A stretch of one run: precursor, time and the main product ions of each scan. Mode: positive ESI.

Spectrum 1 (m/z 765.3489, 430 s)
184.0734 (96%)  185.0788 (20%)  283.0164 (64%)  483.3656 (39%)  505.3486 (100%)  506.3484 (42%)  508.3653 (28%)  535.0677 (21%)  541.3627 (18%)  724.2145 (18%)

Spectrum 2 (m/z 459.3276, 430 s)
147.1177 (16%)  171.1162 (17%)  184.0707 (17%)  212.1102 (12%)  231.1313 (15%)  259.2101 (16%)  314.0757 (13%)  399.2890 (100%)  400.2895 (17%)  439.3219 (13%)

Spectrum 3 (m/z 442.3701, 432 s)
122.1157 (68%)  133.1044 (58%)  161.0962 (58%)  183.1127 (67%)  184.0735 (100%)  200.0721 (63%)  207.0598 (59%)  233.1157 (64%)  299.1274 (60%)  383.3234 (93%)

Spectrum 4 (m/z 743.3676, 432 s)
184.0724 (48%)  216.1216 (18%)  227.9576 (20%)  341.3116 (19%)  420.1788 (19%)  437.1501 (19%)  483.3683 (100%)  484.3673 (19%)  522.7381 (18%)  579.2260 (20%)

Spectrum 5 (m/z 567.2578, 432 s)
104.1089 (100%)  184.0723 (97%)  199.0845 (60%)  226.9461 (67%)  263.1584 (58%)  350.0445 (65%)  401.8567 (61%)  479.2717 (57%)  499.3358 (72%)  550.3742 (61%)

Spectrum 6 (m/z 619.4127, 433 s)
184.0723 (100%)  250.1896 (13%)  295.2119 (12%)  362.0496 (12%)  396.7583 (14%)  431.2930 (13%)  445.2686 (17%)  453.2688 (13%)  454.7487 (18%)  503.3001 (22%)

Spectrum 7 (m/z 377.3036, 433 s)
109.1038 (24%)  131.0820 (15%)  149.0193 (15%)  157.0992 (100%)  158.1063 (18%)  159.1166 (47%)  177.1691 (16%)  210.2096 (18%)  227.0473 (15%)  231.0835 (16%)

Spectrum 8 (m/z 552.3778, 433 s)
133.0838 (15%)  181.9452 (15%)  184.0706 (100%)  294.0607 (15%)  325.2365 (15%)  373.1992 (17%)  439.3127 (17%)  483.3105 (15%)  497.2773 (16%)  549.3625 (27%)

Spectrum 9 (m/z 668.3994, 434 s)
184.0702 (96%)  320.2560 (20%)  341.2937 (24%)  473.2901 (21%)  483.3785 (30%)  485.3541 (69%)  489.7656 (21%)  609.3456 (100%)  610.3547 (39%)  666.4187 (20%)

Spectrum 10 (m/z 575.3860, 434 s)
150.1267 (53%)  177.1266 (54%)  301.1432 (56%)  368.0230 (56%)  433.2500 (67%)  450.2864 (56%)  516.3536 (60%)  532.2755 (64%)  537.6703 (59%)  573.3504 (100%)

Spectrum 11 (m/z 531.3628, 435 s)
104.1094 (54%)  120.9644 (41%)  184.0668 (34%)  192.0005 (75%)  339.2898 (82%)  369.3417 (50%)  459.2447 (89%)  460.2359 (36%)  473.3009 (100%)  474.3047 (48%)

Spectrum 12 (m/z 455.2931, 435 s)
153.0552 (69%)  154.0762 (53%)  184.0716 (69%)  199.1469 (100%)  213.0879 (60%)  216.1434 (52%)  242.2056 (55%)  362.2954 (52%)  378.3231 (67%)  453.2824 (70%)

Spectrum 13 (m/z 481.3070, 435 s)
104.1079 (49%)  116.0739 (27%)  158.9586 (21%)  184.0744 (30%)  287.2450 (22%)  308.3300 (36%)  378.0715 (23%)  439.3139 (25%)  441.3037 (23%)  479.2262 (100%)

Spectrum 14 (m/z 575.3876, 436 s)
158.0791 (51%)  167.0687 (46%)  194.1623 (52%)  253.1072 (45%)  347.2469 (45%)  445.2676 (45%)  495.2787 (75%)  511.1357 (43%)  558.1915 (55%)  573.3561 (100%)

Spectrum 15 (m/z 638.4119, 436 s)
158.9669 (13%)  168.0811 (12%)  184.0723 (100%)  185.0785 (13%)  187.0926 (7%)  355.1892 (9%)  453.3571 (14%)  454.7538 (8%)  495.3009 (9%)  636.4360 (9%)

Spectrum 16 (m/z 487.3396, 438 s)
95.0883 (56%)  145.9957 (55%)  159.1190 (54%)  173.0975 (56%)  184.0703 (100%)  270.1986 (51%)  289.1975 (63%)  331.2872 (53%)  379.3259 (57%)  485.3221 (57%)

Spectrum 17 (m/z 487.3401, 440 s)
128.0555 (49%)  132.0750 (46%)  142.9362 (51%)  152.0765 (46%)  160.0163 (45%)  167.1429 (54%)  184.0738 (68%)  189.0792 (46%)  237.1123 (47%)  485.3235 (100%)

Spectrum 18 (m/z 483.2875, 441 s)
118.0875 (40%)  149.1291 (38%)  184.0731 (100%)  245.1510 (46%)  251.1324 (45%)  260.0825 (42%)  281.0425 (42%)  382.0915 (39%)  422.8303 (38%)  465.2945 (51%)

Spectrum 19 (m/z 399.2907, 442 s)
125.0295 (69%)  131.0872 (71%)  135.1120 (81%)  137.0622 (77%)  145.1045 (87%)  154.9400 (71%)  159.0770 (63%)  217.1048 (100%)  269.2062 (75%)  365.3383 (69%)

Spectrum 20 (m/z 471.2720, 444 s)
101.0597 (44%)  104.1073 (42%)  145.0959 (38%)  149.1342 (42%)  166.0806 (38%)  203.1438 (43%)  219.0531 (39%)  342.1156 (38%)  343.2503 (37%)  469.3279 (100%)

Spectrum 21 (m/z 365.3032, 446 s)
129.0898 (12%)  145.1104 (13%)  151.1472 (13%)  157.1007 (100%)  158.1066 (17%)  159.1164 (38%)  160.1203 (22%)  171.1132 (17%)  207.0659 (14%)  211.1478 (16%)

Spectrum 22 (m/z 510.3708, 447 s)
104.1062 (100%)  105.1114 (36%)  125.0035 (38%)  151.1068 (23%)  184.0706 (46%)  341.3034 (52%)  467.3151 (50%)  469.3242 (34%)  491.2951 (24%)  495.2975 (24%)

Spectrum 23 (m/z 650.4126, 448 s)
116.1016 (8%)  132.0666 (11%)  184.0710 (100%)  185.0749 (12%)  210.1029 (10%)  422.7391 (11%)  467.3737 (13%)  470.3882 (16%)  471.3880 (13%)  648.4441 (8%)

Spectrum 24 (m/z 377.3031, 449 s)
149.1300 (20%)  157.0993 (100%)  159.1150 (81%)  160.1199 (27%)  171.1196 (19%)  172.1225 (20%)  183.1178 (24%)  208.0027 (24%)  253.1927 (32%)  266.2291 (19%)

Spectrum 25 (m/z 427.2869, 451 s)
131.0856 (59%)  133.1078 (67%)  145.0975 (58%)  149.1365 (85%)  173.0910 (62%)  175.1411 (62%)  184.0741 (100%)  198.1428 (60%)  232.1140 (60%)  297.1892 (62%)

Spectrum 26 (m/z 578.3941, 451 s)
104.1069 (100%)  168.0633 (17%)  184.0728 (90%)  185.0765 (21%)  185.1976 (17%)  207.9957 (24%)  395.3473 (21%)  485.3422 (17%)  543.8088 (18%)  561.4107 (20%)

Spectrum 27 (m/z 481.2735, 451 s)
104.1062 (45%)  166.0672 (18%)  184.0685 (25%)  233.1065 (16%)  275.1121 (16%)  355.2212 (100%)  356.2318 (33%)  375.1792 (16%)  437.2333 (16%)  465.2328 (86%)

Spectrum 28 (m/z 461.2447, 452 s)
107.0805 (33%)  120.9650 (52%)  135.1156 (23%)  151.1457 (24%)  184.0734 (38%)  195.0014 (50%)  205.1281 (23%)  341.3029 (100%)  342.3091 (26%)  424.3332 (23%)

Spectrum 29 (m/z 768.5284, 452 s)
184.0699 (61%)  280.2614 (37%)  290.2459 (40%)  540.4805 (31%)  552.4764 (31%)  570.4859 (100%)  571.4823 (63%)  588.4971 (52%)  589.4960 (32%)  705.3366 (23%)

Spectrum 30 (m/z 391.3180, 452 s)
106.0656 (19%)  136.1174 (18%)  142.0757 (23%)  145.0332 (18%)  157.0999 (100%)  158.1040 (17%)  159.1148 (38%)  236.1577 (17%)  267.1672 (26%)  285.1789 (35%)

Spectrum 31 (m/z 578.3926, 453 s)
104.1070 (31%)  166.0926 (25%)  184.0730 (100%)  241.0394 (25%)  285.1723 (27%)  303.1800 (44%)  467.3427 (21%)  492.3976 (21%)  516.3187 (25%)  516.3594 (22%)

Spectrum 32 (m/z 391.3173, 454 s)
95.0827 (18%)  149.1268 (17%)  155.0791 (26%)  157.0994 (100%)  159.1197 (16%)  161.0962 (18%)  171.1163 (22%)  196.9484 (17%)  223.1426 (17%)  248.1484 (15%)

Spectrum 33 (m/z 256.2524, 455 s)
102.0914 (100%)  116.1052 (45%)  116.1253 (23%)  128.1030 (21%)  130.1176 (21%)  140.9141 (21%)  158.1526 (23%)  172.1737 (27%)  213.2418 (22%)  215.1438 (22%)

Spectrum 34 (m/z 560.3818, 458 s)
104.1085 (33%)  146.9823 (14%)  149.0591 (10%)  165.0945 (9%)  392.6683 (9%)  461.2675 (11%)  501.3312 (100%)  502.3335 (45%)  503.3301 (9%)  503.3654 (9%)

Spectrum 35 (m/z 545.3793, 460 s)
146.9792 (100%)  152.0774 (82%)  160.9754 (88%)  219.0447 (81%)  239.1838 (84%)  279.1182 (84%)  427.2259 (85%)  445.2649 (91%)  501.3226 (93%)  541.7979 (81%)

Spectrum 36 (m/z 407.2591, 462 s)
102.9673 (43%)  118.0834 (45%)  123.1152 (41%)  149.0214 (59%)  165.0176 (41%)  195.1180 (46%)  209.1444 (41%)  248.7229 (42%)  281.1684 (56%)  295.1490 (100%)

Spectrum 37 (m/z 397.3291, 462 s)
145.1028 (39%)  157.0995 (49%)  183.1157 (59%)  197.1355 (57%)  199.1494 (39%)  211.1470 (100%)  225.1642 (63%)  226.1707 (34%)  253.1943 (45%)  379.3360 (53%)

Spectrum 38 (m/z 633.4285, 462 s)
125.0562 (19%)  184.0743 (100%)  279.1645 (19%)  306.1491 (20%)  412.2338 (19%)  421.7270 (19%)  440.7158 (19%)  451.3537 (21%)  501.2509 (20%)  569.1837 (21%)

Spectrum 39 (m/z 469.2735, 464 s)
165.0943 (11%)  169.0428 (10%)  175.1176 (14%)  200.9600 (10%)  295.0833 (11%)  336.1784 (10%)  343.2218 (100%)  344.2290 (16%)  399.3012 (10%)  434.2593 (10%)

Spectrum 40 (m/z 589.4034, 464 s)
95.0809 (51%)  104.1053 (49%)  155.0093 (49%)  292.0553 (51%)  304.2607 (100%)  305.2611 (69%)  314.2704 (53%)  395.3501 (55%)  406.1627 (50%)  529.3244 (52%)

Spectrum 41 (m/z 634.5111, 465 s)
184.0727 (5%)  261.1620 (3%)  304.2603 (41%)  305.2638 (13%)  353.2648 (100%)  354.2692 (22%)  355.2719 (5%)  381.7491 (3%)  535.3487 (4%)  577.3160 (3%)

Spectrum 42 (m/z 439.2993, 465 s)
121.0667 (56%)  135.1186 (56%)  148.1246 (78%)  158.0392 (64%)  158.9706 (56%)  179.0633 (61%)  179.1006 (63%)  179.1645 (64%)  301.2478 (100%)  313.2087 (68%)

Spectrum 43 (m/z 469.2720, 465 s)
145.0669 (29%)  210.9677 (30%)  285.2418 (25%)  301.2444 (25%)  307.2602 (24%)  343.2245 (100%)  352.1486 (24%)  426.2994 (25%)  467.3129 (42%)  467.3430 (36%)

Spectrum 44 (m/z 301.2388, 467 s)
110.0354 (39%)  114.0950 (34%)  128.1032 (38%)  159.1169 (41%)  170.1229 (100%)  179.1357 (47%)  180.1302 (44%)  188.1325 (39%)  282.2736 (38%)  297.0829 (41%)

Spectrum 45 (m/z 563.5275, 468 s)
97.1008 (8%)  104.1068 (9%)  111.0814 (8%)  163.1464 (7%)  177.1629 (8%)  184.0720 (22%)  247.2412 (23%)  265.2510 (24%)  282.2772 (100%)  283.2834 (22%)

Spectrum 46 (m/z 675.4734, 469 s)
184.0718 (100%)  393.2920 (20%)  514.4439 (17%)  516.4851 (44%)  529.3253 (17%)  532.4661 (31%)  533.4729 (27%)  550.4844 (33%)  615.3704 (16%)  675.4810 (18%)

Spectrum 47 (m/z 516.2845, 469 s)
119.0824 (14%)  156.0468 (14%)  176.9902 (64%)  191.9990 (17%)  248.0282 (24%)  366.3049 (13%)  445.2704 (100%)  446.2872 (13%)  448.2301 (14%)  451.3213 (14%)

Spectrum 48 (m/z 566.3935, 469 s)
104.1053 (41%)  111.1205 (25%)  129.0536 (34%)  184.0727 (100%)  282.2768 (21%)  383.3468 (35%)  384.3481 (24%)  469.3497 (20%)  470.3690 (21%)  564.3557 (21%)

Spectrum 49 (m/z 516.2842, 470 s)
111.0463 (13%)  112.0405 (18%)  120.9678 (11%)  161.0966 (12%)  173.9906 (12%)  176.9939 (82%)  248.0286 (19%)  427.2553 (26%)  445.2687 (100%)  446.2727 (19%)

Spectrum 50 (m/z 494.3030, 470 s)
134.0916 (32%)  205.1916 (30%)  264.1333 (31%)  316.1718 (37%)  361.1208 (29%)  369.2412 (100%)  370.2426 (49%)  385.2346 (37%)  451.3211 (37%)  453.2941 (43%)

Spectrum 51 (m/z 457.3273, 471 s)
105.1192 (66%)  107.9683 (79%)  109.1003 (61%)  124.0878 (69%)  124.1233 (59%)  143.0823 (100%)  183.1051 (58%)  185.0844 (57%)  375.3035 (60%)  455.3333 (100%)

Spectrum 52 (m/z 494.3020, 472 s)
97.0628 (26%)  111.1238 (25%)  131.0850 (26%)  250.1059 (25%)  369.2398 (100%)  370.2429 (30%)  385.2383 (39%)  425.3034 (27%)  454.3184 (25%)  455.3370 (41%)

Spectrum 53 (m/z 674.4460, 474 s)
138.0895 (17%)  184.0719 (100%)  185.0721 (17%)  403.3163 (13%)  466.3036 (13%)  494.4155 (17%)  538.2851 (14%)  548.4608 (14%)  630.2762 (15%)  672.4214 (25%)

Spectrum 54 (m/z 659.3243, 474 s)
379.2804 (52%)  514.4677 (26%)  517.4788 (22%)  532.4767 (52%)  533.4684 (56%)  534.4786 (29%)  559.3576 (32%)  561.3750 (100%)  562.3904 (23%)  657.3406 (23%)

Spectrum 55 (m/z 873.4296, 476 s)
184.0707 (100%)  226.9487 (25%)  441.3242 (19%)  483.3015 (21%)  572.8639 (18%)  617.2186 (18%)  619.2273 (19%)  629.4294 (19%)  648.4515 (23%)  855.4493 (40%)

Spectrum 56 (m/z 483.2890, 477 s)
104.1072 (20%)  184.0681 (15%)  305.2893 (12%)  308.2207 (13%)  357.2394 (100%)  358.2433 (17%)  385.6989 (12%)  425.3459 (15%)  465.2431 (12%)  481.2795 (16%)

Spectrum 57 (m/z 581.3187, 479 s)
125.0599 (33%)  143.0706 (38%)  156.1386 (33%)  199.0973 (41%)  217.1039 (25%)  226.9505 (19%)  267.2660 (22%)  341.3070 (19%)  483.3678 (100%)  484.3709 (37%)

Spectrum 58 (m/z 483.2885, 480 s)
94.0627 (29%)  125.0567 (42%)  223.0562 (29%)  321.1586 (30%)  357.2387 (100%)  358.2408 (66%)  359.2626 (42%)  373.2347 (36%)  446.7935 (31%)  481.3222 (48%)

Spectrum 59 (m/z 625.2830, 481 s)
294.3117 (34%)  335.2515 (31%)  341.0321 (100%)  390.3044 (35%)  454.3255 (30%)  465.2342 (56%)  466.3262 (75%)  466.3667 (32%)  467.3325 (43%)  523.3533 (31%)

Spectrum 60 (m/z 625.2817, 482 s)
142.9558 (27%)  225.0464 (26%)  226.9505 (25%)  294.3158 (52%)  341.0351 (39%)  448.3200 (27%)  465.2343 (30%)  466.2299 (32%)  466.3311 (100%)  623.3755 (25%)

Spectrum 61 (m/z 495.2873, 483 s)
158.9989 (40%)  189.0936 (36%)  193.0853 (39%)  251.0820 (32%)  262.9114 (34%)  264.9451 (32%)  289.0900 (32%)  369.2397 (100%)  377.0898 (44%)  452.2878 (32%)

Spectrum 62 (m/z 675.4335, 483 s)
124.9959 (50%)  183.9836 (45%)  191.0939 (47%)  226.9521 (64%)  233.2038 (65%)  279.0909 (45%)  333.1562 (50%)  532.4700 (77%)  575.3820 (100%)  673.4526 (50%)

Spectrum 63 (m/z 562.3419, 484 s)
128.0717 (84%)  169.0296 (78%)  279.1207 (75%)  281.1393 (83%)  333.2541 (73%)  351.2045 (70%)  371.1117 (86%)  465.3618 (98%)  490.8116 (100%)  535.3257 (70%)

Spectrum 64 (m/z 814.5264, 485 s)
133.0309 (15%)  136.0386 (15%)  184.0707 (100%)  207.9943 (14%)  336.9242 (16%)  411.1669 (13%)  414.9771 (13%)  508.0274 (13%)  800.5390 (13%)  810.5537 (14%)

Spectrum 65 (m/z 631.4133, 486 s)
107.0872 (71%)  142.0914 (65%)  159.0823 (69%)  184.0843 (72%)  226.9471 (100%)  320.2227 (65%)  323.0853 (76%)  412.2629 (70%)  461.2900 (64%)  614.4445 (70%)

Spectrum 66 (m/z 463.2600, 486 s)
106.0661 (21%)  165.1663 (17%)  179.0827 (17%)  224.1285 (18%)  246.1157 (20%)  307.0139 (22%)  355.2261 (100%)  431.2919 (18%)  443.3527 (19%)  444.3564 (19%)

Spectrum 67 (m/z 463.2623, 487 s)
93.0733 (20%)  125.0270 (24%)  133.0998 (21%)  184.0716 (24%)  273.0957 (20%)  287.1611 (24%)  354.2209 (23%)  355.2231 (100%)  356.2235 (23%)  425.2958 (27%)

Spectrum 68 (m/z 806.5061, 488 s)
184.0701 (100%)  220.1442 (36%)  282.1581 (35%)  290.2180 (35%)  378.2888 (46%)  407.2701 (35%)  420.0564 (35%)  451.2854 (36%)  529.2881 (37%)  597.2927 (37%)

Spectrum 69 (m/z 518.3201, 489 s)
176.9915 (60%)  200.9505 (100%)  216.0726 (58%)  229.0698 (59%)  276.0659 (58%)  319.2773 (60%)  334.8607 (80%)  339.2708 (60%)  456.3201 (59%)  479.3003 (97%)

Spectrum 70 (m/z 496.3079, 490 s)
184.0701 (56%)  211.0909 (53%)  219.1032 (51%)  226.9516 (93%)  275.0331 (58%)  345.2405 (72%)  435.3380 (62%)  453.2988 (53%)  457.3279 (100%)  493.3550 (69%)

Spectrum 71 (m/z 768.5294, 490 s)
181.1567 (39%)  273.2230 (42%)  290.2459 (56%)  390.3251 (29%)  540.4847 (31%)  541.4852 (50%)  570.4894 (100%)  571.4852 (30%)  572.4982 (30%)  588.4998 (98%)

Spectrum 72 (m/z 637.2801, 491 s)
158.9639 (29%)  214.1617 (20%)  226.9531 (32%)  296.1165 (21%)  351.2160 (30%)  393.0849 (41%)  525.1771 (40%)  581.2445 (100%)  582.2495 (69%)  583.2384 (33%)

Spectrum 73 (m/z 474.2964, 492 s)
163.1467 (54%)  200.9491 (87%)  306.0903 (56%)  402.8852 (56%)  418.2811 (61%)  440.1650 (65%)  456.3402 (75%)  471.3251 (82%)  471.3560 (55%)  472.3455 (100%)

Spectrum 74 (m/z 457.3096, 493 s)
115.0819 (52%)  117.0717 (48%)  125.0032 (34%)  150.1378 (33%)  153.0512 (33%)  271.1076 (38%)  432.2436 (33%)  439.3205 (100%)  440.3163 (45%)  455.3439 (36%)

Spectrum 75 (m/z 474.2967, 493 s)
175.1103 (67%)  194.0554 (56%)  195.0631 (94%)  200.9537 (100%)  331.2629 (100%)  337.1945 (71%)  367.2202 (57%)  453.7430 (75%)  472.2474 (67%)  472.3434 (58%)

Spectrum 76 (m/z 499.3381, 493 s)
79.0008 (32%)  158.9644 (43%)  215.1073 (29%)  226.9498 (68%)  371.2584 (36%)  414.4038 (28%)  446.3041 (31%)  457.3267 (100%)  458.3410 (30%)  497.3231 (100%)

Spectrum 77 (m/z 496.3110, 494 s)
151.0365 (10%)  181.0458 (12%)  226.9511 (16%)  305.2106 (12%)  376.3191 (11%)  400.3454 (10%)  457.3311 (100%)  458.3362 (21%)  489.4352 (10%)  493.3383 (9%)

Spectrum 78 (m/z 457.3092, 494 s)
95.0836 (9%)  109.0673 (10%)  122.0591 (9%)  145.1013 (9%)  177.0063 (14%)  187.1510 (9%)  209.0818 (9%)  237.1695 (10%)  439.3216 (16%)  455.3357 (100%)

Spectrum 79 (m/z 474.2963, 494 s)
123.1234 (53%)  129.0643 (42%)  200.9552 (41%)  272.9490 (41%)  302.2417 (52%)  361.2742 (50%)  433.3102 (42%)  435.3126 (44%)  471.3622 (100%)  472.2926 (53%)

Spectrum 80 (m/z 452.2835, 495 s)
149.0979 (89%)  153.0951 (82%)  184.0730 (94%)  207.2119 (79%)  211.0916 (87%)  213.0624 (94%)  243.0620 (79%)  309.1336 (100%)  333.2076 (96%)  393.3151 (87%)

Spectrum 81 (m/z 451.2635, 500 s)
125.0692 (15%)  149.0635 (14%)  150.0638 (14%)  165.0556 (16%)  314.1992 (16%)  343.2221 (100%)  344.2245 (44%)  381.2904 (13%)  395.2465 (13%)  400.3351 (14%)

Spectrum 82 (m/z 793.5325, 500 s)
184.0722 (100%)  226.9538 (53%)  266.1643 (54%)  409.3205 (29%)  451.2946 (50%)  461.7153 (30%)  707.4122 (29%)  791.3306 (32%)  791.4623 (32%)  791.5275 (29%)

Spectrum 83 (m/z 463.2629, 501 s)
97.0999 (16%)  137.1364 (16%)  166.1313 (15%)  243.0676 (15%)  271.2077 (15%)  295.1855 (17%)  355.2202 (100%)  373.2234 (17%)  401.2756 (16%)  448.3643 (17%)

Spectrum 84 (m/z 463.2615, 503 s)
162.1412 (22%)  184.0692 (22%)  194.9344 (23%)  327.2262 (23%)  351.1712 (21%)  355.2227 (100%)  356.2295 (40%)  385.3159 (28%)  421.3138 (25%)  445.3300 (26%)

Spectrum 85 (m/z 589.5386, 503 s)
172.0288 (14%)  260.0956 (13%)  301.0686 (13%)  302.2507 (14%)  306.2780 (100%)  307.2723 (27%)  331.1071 (13%)  489.3534 (15%)  490.3603 (22%)  507.3570 (16%)

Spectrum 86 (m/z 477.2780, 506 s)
134.9985 (19%)  157.1250 (19%)  266.3044 (22%)  339.2321 (19%)  363.2563 (19%)  369.2398 (100%)  370.2404 (42%)  437.3007 (41%)  475.2863 (60%)  475.3251 (52%)

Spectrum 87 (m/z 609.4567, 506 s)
185.1476 (12%)  273.2307 (8%)  325.0367 (11%)  327.2269 (100%)  328.2316 (17%)  329.2279 (10%)  336.9299 (14%)  465.2318 (11%)  493.3330 (7%)  606.3889 (7%)

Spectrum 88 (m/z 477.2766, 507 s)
133.1091 (48%)  163.1514 (47%)  368.7542 (46%)  369.2380 (100%)  370.2451 (95%)  378.3301 (57%)  413.3737 (48%)  437.3127 (47%)  439.3109 (54%)  475.3144 (61%)

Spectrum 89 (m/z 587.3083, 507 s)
105.0741 (14%)  158.9790 (17%)  303.0560 (32%)  304.2678 (14%)  305.2388 (27%)  454.3208 (16%)  469.3669 (13%)  489.3526 (100%)  490.3590 (41%)  507.3655 (16%)

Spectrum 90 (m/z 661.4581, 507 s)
126.0394 (19%)  206.1159 (17%)  217.1193 (18%)  305.2511 (23%)  305.2823 (19%)  361.2715 (18%)  381.2941 (100%)  382.3052 (21%)  449.7818 (17%)  618.4402 (17%)

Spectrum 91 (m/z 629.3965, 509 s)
181.0423 (58%)  181.0851 (52%)  200.9457 (54%)  273.1714 (52%)  288.9164 (58%)  491.3324 (58%)  515.3613 (58%)  609.3094 (53%)  627.3328 (73%)  627.4118 (100%)

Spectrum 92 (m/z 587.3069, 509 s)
123.0787 (19%)  234.2048 (23%)  303.2375 (30%)  467.3678 (33%)  468.3750 (23%)  489.3607 (83%)  490.3592 (36%)  507.3546 (29%)  529.3706 (20%)  585.3973 (100%)

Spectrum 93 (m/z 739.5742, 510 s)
184.0742 (56%)  215.1387 (18%)  297.1280 (18%)  329.1657 (18%)  332.3182 (19%)  381.2969 (100%)  443.0946 (22%)  463.2016 (23%)  553.4834 (37%)  737.4313 (25%)

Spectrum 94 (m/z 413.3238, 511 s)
121.1004 (58%)  123.1150 (54%)  145.0978 (60%)  149.0952 (56%)  155.0828 (58%)  161.1320 (61%)  171.1165 (47%)  175.1117 (100%)  191.1051 (54%)  395.3282 (67%)

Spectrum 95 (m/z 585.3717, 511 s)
269.0811 (38%)  274.2177 (38%)  339.2898 (36%)  373.2227 (42%)  393.2149 (36%)  489.3516 (100%)  491.4150 (56%)  503.3320 (36%)  583.2551 (42%)  583.4073 (41%)

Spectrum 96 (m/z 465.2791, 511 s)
140.0766 (10%)  153.0477 (15%)  160.0972 (10%)  177.0899 (18%)  204.0576 (10%)  263.1272 (10%)  263.1724 (10%)  357.2349 (100%)  358.2370 (31%)  425.2976 (10%)

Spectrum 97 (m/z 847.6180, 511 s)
184.0705 (17%)  342.3098 (6%)  435.3200 (100%)  436.3189 (17%)  445.2695 (6%)  453.3300 (30%)  454.3380 (17%)  785.3898 (6%)  844.5929 (6%)  845.4967 (7%)

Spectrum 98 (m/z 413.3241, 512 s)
105.0680 (49%)  121.0985 (50%)  131.0862 (33%)  175.1109 (100%)  197.1347 (32%)  203.1768 (33%)  213.1649 (34%)  215.1440 (32%)  345.2368 (40%)  395.3228 (42%)

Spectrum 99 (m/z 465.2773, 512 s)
125.0020 (11%)  139.0778 (10%)  151.0726 (14%)  171.1156 (10%)  175.0797 (10%)  357.2364 (100%)  358.2473 (34%)  417.3627 (11%)  445.3575 (16%)  446.3504 (11%)

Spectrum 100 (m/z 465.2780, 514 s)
109.1020 (49%)  137.0944 (24%)  149.1315 (32%)  193.0842 (32%)  235.1313 (28%)  357.2381 (100%)  358.2375 (48%)  359.2515 (22%)  375.2412 (25%)  445.3591 (49%)

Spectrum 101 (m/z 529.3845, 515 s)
200.9498 (75%)  206.1156 (73%)  219.1366 (92%)  226.9459 (76%)  333.2358 (100%)  345.2363 (89%)  355.3113 (77%)  454.3255 (75%)  472.3166 (86%)  473.3140 (76%)

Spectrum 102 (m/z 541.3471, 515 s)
155.9495 (49%)  161.0986 (46%)  193.0824 (56%)  200.9517 (100%)  247.0584 (54%)  314.2414 (48%)  372.3316 (47%)  427.3189 (71%)  442.2869 (46%)  514.3355 (47%)

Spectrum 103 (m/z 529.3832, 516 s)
97.0665 (59%)  169.0476 (66%)  251.0597 (65%)  255.0932 (59%)  286.2206 (64%)  359.2159 (69%)  368.3333 (100%)  381.3330 (65%)  473.3094 (75%)  485.3812 (59%)

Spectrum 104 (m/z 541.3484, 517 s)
149.1310 (59%)  151.0474 (64%)  155.0829 (65%)  175.1114 (65%)  200.9470 (100%)  226.9452 (57%)  355.3141 (70%)  408.2892 (58%)  433.3203 (58%)  539.2773 (63%)

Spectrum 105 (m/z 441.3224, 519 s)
123.0389 (71%)  144.0883 (80%)  157.0991 (71%)  159.1144 (72%)  171.1163 (74%)  195.1845 (100%)  199.1470 (78%)  243.1360 (87%)  281.2028 (80%)  389.3271 (73%)

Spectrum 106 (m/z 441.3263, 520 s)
124.9611 (57%)  175.1507 (100%)  184.1139 (66%)  211.2072 (57%)  217.1962 (60%)  220.9997 (58%)  239.2402 (59%)  282.2269 (65%)  315.3139 (60%)  385.3275 (56%)

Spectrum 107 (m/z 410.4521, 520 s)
107.1084 (65%)  123.1442 (69%)  137.1597 (58%)  149.1645 (100%)  159.1118 (62%)  165.2020 (59%)  175.1427 (58%)  189.1680 (73%)  197.1805 (80%)  255.2069 (59%)

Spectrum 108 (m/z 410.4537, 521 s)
107.1070 (80%)  145.1346 (70%)  177.2136 (78%)  184.1696 (68%)  191.1411 (68%)  197.1199 (100%)  199.1933 (67%)  200.1523 (85%)  225.0536 (96%)  241.2468 (80%)

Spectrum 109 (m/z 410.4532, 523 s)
105.0762 (62%)  147.1199 (100%)  151.1461 (74%)  158.1855 (77%)  175.1124 (62%)  225.1601 (66%)  236.1523 (78%)  242.2899 (75%)  295.9935 (66%)  301.1518 (68%)

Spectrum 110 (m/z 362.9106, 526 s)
90.9757 (79%)  141.0578 (39%)  158.1961 (35%)  158.9636 (100%)  159.1939 (37%)  204.0428 (42%)  226.9515 (63%)  295.0883 (40%)  307.1193 (37%)  361.2403 (57%)

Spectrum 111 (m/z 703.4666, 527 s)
123.1137 (51%)  147.0775 (40%)  184.0690 (41%)  226.9507 (100%)  289.1470 (39%)  294.9362 (50%)  295.2192 (53%)  431.8476 (42%)  501.2758 (50%)  541.3390 (43%)

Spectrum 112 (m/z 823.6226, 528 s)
184.0741 (10%)  422.3096 (3%)  423.3229 (100%)  423.5105 (3%)  424.3245 (29%)  425.3277 (7%)  441.3332 (24%)  442.3344 (11%)  762.5099 (3%)  821.5399 (3%)

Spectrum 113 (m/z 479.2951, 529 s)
104.1114 (88%)  173.0589 (74%)  191.1050 (76%)  236.0482 (74%)  371.2562 (76%)  391.3432 (76%)  438.3414 (100%)  441.3276 (85%)  476.3233 (72%)  477.3249 (84%)

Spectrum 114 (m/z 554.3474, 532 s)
128.0653 (97%)  129.0762 (93%)  135.0820 (79%)  301.2003 (84%)  381.2682 (87%)  405.2892 (94%)  422.2014 (87%)  513.3402 (85%)  533.6018 (100%)  551.3451 (81%)

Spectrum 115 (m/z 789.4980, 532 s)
109.1024 (33%)  184.0720 (100%)  259.0924 (33%)  393.2876 (33%)  427.3203 (33%)  466.3252 (34%)  481.2962 (35%)  491.3465 (33%)  515.8955 (39%)  787.5498 (40%)

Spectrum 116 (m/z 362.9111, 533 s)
122.9820 (23%)  158.9633 (79%)  181.1176 (19%)  207.0917 (23%)  226.9596 (31%)  242.0516 (21%)  261.1402 (19%)  301.2003 (23%)  316.8444 (22%)  361.2408 (100%)

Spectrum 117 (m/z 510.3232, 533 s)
90.0629 (65%)  137.0577 (60%)  183.0971 (57%)  226.9498 (62%)  231.1031 (55%)  375.3268 (65%)  433.4269 (65%)  508.3575 (100%)  508.5481 (57%)  508.5824 (61%)

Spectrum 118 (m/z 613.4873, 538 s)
135.1165 (8%)  226.0927 (10%)  324.1477 (9%)  329.2419 (100%)  329.3171 (9%)  330.2448 (32%)  408.2348 (9%)  452.3010 (8%)  546.5184 (9%)  571.3599 (8%)

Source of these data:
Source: Acropora yongei
Mass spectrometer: maXis
Preparation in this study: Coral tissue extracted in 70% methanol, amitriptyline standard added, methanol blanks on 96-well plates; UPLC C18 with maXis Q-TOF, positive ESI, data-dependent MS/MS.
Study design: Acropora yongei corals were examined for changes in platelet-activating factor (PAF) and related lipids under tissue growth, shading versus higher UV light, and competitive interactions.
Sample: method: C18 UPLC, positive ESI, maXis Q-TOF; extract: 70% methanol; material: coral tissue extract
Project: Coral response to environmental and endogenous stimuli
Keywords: coral, bleaching, growth, ontogeny
